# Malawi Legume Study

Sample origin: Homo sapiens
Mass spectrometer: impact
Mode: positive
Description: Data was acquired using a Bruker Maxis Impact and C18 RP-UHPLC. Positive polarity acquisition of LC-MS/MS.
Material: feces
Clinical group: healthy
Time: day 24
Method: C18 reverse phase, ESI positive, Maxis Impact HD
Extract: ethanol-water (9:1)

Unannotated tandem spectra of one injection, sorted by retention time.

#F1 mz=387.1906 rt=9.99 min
M/Z: 152.0050,169.0334,190.0172,195.0991,216.9193,256.1238,276.0420,297.2053,341.1943,342.2081,348.1882,385.1917,385.2564,385.2984
int: 16,49,23,17,28,23,17,19,30,16,15,23,100,15

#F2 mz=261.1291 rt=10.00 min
M/Z: 90.9745,126.0273,143.1087,148.0081,150.0884,159.1173,161.0716,163.0603,172.1021,203.0916,214.0929,243.1291,259.2820,261.1292
int: 23,11,5,5,4,5,4,4,7,5,5,4,4,100

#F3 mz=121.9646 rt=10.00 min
M/Z: 82.0657,121.9655
int: 8,100

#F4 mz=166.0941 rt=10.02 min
M/Z: 80.0479,81.0417,84.0427,85.0470,107.0588,124.0663,124.0872,125.0789,147.0944,148.0863,166.0971
int: 1,1,4,3,5,3,81,6,3,11,100

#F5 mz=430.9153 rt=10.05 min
M/Z: 89.0463,90.9779,136.0565,158.9630,162.9973,190.0134,226.9505,227.9559,252.8785,311.3048,426.4736,428.3107,429.2827,429.3186
int: 11,20,8,18,9,9,100,11,12,9,9,25,59,23

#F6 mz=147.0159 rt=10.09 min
M/Z: 87.9765,104.0426,105.9531,110.0778,121.9676,122.9687,123.9641,130.0232,132.9713,133.9618
int: 2,5,3,1,5,6,100,1,1,7

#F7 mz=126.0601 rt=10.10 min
M/Z: 84.0438,84.0828,85.0413,124.0915
int: 50,52,33,100

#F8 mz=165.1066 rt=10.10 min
M/Z: 123.0911,124.0851,124.1104,125.0824,147.0905,148.0842,150.1177
int: 6,100,2,3,6,14,3

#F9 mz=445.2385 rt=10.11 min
M/Z: 107.9635,151.9815,181.1206,195.9725,252.8707,258.9802,284.1047,331.9442,389.3088,425.0114,443.2332,443.2986,443.3352,445.2397
int: 5,6,5,10,9,6,6,11,5,9,5,18,54,100

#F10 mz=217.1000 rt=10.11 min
M/Z: 80.9447,82.9406,90.9729,105.0041,111.0896,119.0606,122.0865,135.0851,158.9576,176.1069,178.1159,189.1378,201.0622,217.1028
int: 19,6,11,4,6,6,4,4,3,4,3,5,4,100

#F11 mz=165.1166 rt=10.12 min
M/Z: 81.0294,81.0447,84.0449,107.0583,123.0908,124.0645,124.0867,124.1289,125.0687,125.0886,147.0929,148.0870,149.0949,165.1127
int: 4,4,4,11,4,4,100,6,7,7,7,9,4,56

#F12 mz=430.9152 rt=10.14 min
M/Z: 90.9767,158.9642,161.0202,226.9517,227.9567,298.1983,339.0696,355.1396,378.3334,384.0465,428.3056,428.3719,429.2763,429.3178
int: 23,27,7,100,6,6,9,6,6,7,10,7,36,11

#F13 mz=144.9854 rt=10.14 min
M/Z: 85.0360,104.0443,121.9652,122.9714,123.9629,128.0703,131.9615,144.9820
int: 1,2,100,2,5,1,11,21

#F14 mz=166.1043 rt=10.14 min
M/Z: 81.0438,83.0582,84.0508,123.9669,124.0538,124.0869,125.0184,125.0712,125.0902,126.0861,138.0517,148.0905,149.0765,151.0131
int: 5,2,3,2,3,100,2,11,12,2,2,5,3,2

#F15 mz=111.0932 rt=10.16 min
M/Z: 83.0600,93.0533,96.0670,111.0914
int: 5,10,8,100

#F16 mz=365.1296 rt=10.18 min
M/Z: 90.9732,158.9621,162.9948,180.9616,184.9891,217.0311,226.9517,227.9514,230.9865,233.0241,269.1282,309.1122,363.1660,363.2160
int: 38,100,8,7,7,8,48,9,12,8,8,7,18,9

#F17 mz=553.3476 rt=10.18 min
M/Z: 87.0431,133.0857,161.0840,197.0859,211.0973,260.9520,303.2280,320.0002,323.2060,506.6650,536.4978,550.2303,550.6260,551.6357
int: 18,10,7,9,8,7,8,7,7,8,8,9,100,53

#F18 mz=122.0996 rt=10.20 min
M/Z: 106.0685,107.0581
int: 100,77

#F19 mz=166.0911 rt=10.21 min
M/Z: 82.0670,83.0599,107.0601,108.9905,120.0798,123.0919,124.0867,125.0860,126.0886,148.0836,149.0829,150.0701
int: 1,4,5,2,2,2,100,4,1,3,6,2

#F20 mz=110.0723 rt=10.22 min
M/Z: 109.0743,110.0521,110.0707
int: 47,23,100

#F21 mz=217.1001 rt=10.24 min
M/Z: 80.9458,82.9444,90.9747,127.0462,148.9354,149.0810,150.8765,173.9886,199.1122,202.1299
int: 79,36,100,26,27,23,22,26,25,29

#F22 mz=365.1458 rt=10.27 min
M/Z: 90.9747,158.9654,159.9629,162.9716,162.9952,163.9895,226.8889,226.9518,233.0157,251.8655,257.1401,295.8926,329.3085,363.1695
int: 100,74,11,10,16,9,12,86,10,10,12,10,9,24

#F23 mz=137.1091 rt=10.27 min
M/Z: 96.0778,122.0889,137.1076
int: 7,7,100

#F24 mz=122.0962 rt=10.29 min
M/Z: 82.0650,122.0946
int: 7,100

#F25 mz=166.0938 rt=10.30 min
M/Z: 83.0595,84.0422,85.0354,107.9626,121.0746,123.0920,124.0533,124.0867,125.0724,148.0841,150.0885,166.0968
int: 7,2,2,2,1,5,1,100,4,4,2,87

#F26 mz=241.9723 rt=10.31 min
M/Z: 85.1004,99.0821,106.9544,107.9654,132.9986,157.0334,172.9665,174.0975,195.9684,196.1053,196.9713,199.1016,202.9711,213.9731
int: 51,21,20,100,31,24,25,18,38,22,25,31,29,17

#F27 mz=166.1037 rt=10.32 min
M/Z: 81.0404,84.0475,107.0555,108.0559,123.0767,124.0861,125.0660,125.0850,126.0732,148.0868,149.0609
int: 2,5,2,1,3,100,6,6,2,9,2

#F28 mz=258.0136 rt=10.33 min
M/Z: 90.9754,104.0075,105.0043,120.9872,125.0216,147.0127,161.0853,175.0675,190.0196,190.9489,191.0225,191.0540,218.1626,228.1005
int: 100,10,8,6,9,12,8,8,23,7,13,7,6,9

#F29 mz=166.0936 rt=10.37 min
M/Z: 81.0418,83.0586,84.0429,107.0630,123.0594,123.0881,124.0861,125.0690,125.0841,125.1088,126.0752,139.1027,148.0875
int: 2,2,9,2,1,3,100,6,8,6,3,2,9

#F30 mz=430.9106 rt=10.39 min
M/Z: 90.9744,120.9274,145.0256,158.9635,170.0391,226.9520,312.2861,320.8316,363.0079,363.1516,365.2521,428.3036,429.2851,429.3138
int: 12,7,7,30,9,100,7,7,8,7,7,15,36,28

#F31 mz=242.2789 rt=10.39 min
M/Z: 85.1036,87.9779,90.9737,107.9652,171.1183,173.9891,175.0301,175.0964,195.9654,201.0934,242.2816
int: 6,5,6,24,5,11,6,6,4,6,100

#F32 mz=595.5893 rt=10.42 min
M/Z: 152.9668,158.9628,195.9670,226.9510,235.9636,263.9552,310.3056,331.9417,368.9572,386.9569,408.9529,436.9399,504.9271,505.9344
int: 13,19,31,31,24,36,15,22,38,23,15,33,100,13

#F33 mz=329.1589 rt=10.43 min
M/Z: 80.0259,90.9761,105.0034,110.9898,148.0098,158.9696,166.0960,198.0854,223.0745,240.2650,259.0739,264.0556,327.2494,329.1570
int: 7,24,5,5,11,7,5,5,7,6,6,5,6,100

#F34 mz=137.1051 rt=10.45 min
M/Z: 94.0657,110.0671,119.0619,137.1085
int: 6,8,8,100

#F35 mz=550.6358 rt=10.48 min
M/Z: 172.0999,221.0686,236.2380,264.2678,282.2776,298.3500,326.9891,355.8747,433.2824,460.3954,531.6678,535.5411,548.5538,550.6295
int: 6,6,6,23,6,7,8,6,7,6,9,6,14,100

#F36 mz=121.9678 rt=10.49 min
M/Z: 80.0596,82.0639,121.9664
int: 12,19,100

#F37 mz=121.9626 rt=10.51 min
M/Z: 82.0633,83.0581,121.9655
int: 9,7,100

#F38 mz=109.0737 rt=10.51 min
M/Z: 92.0486,109.0761
int: 8,100
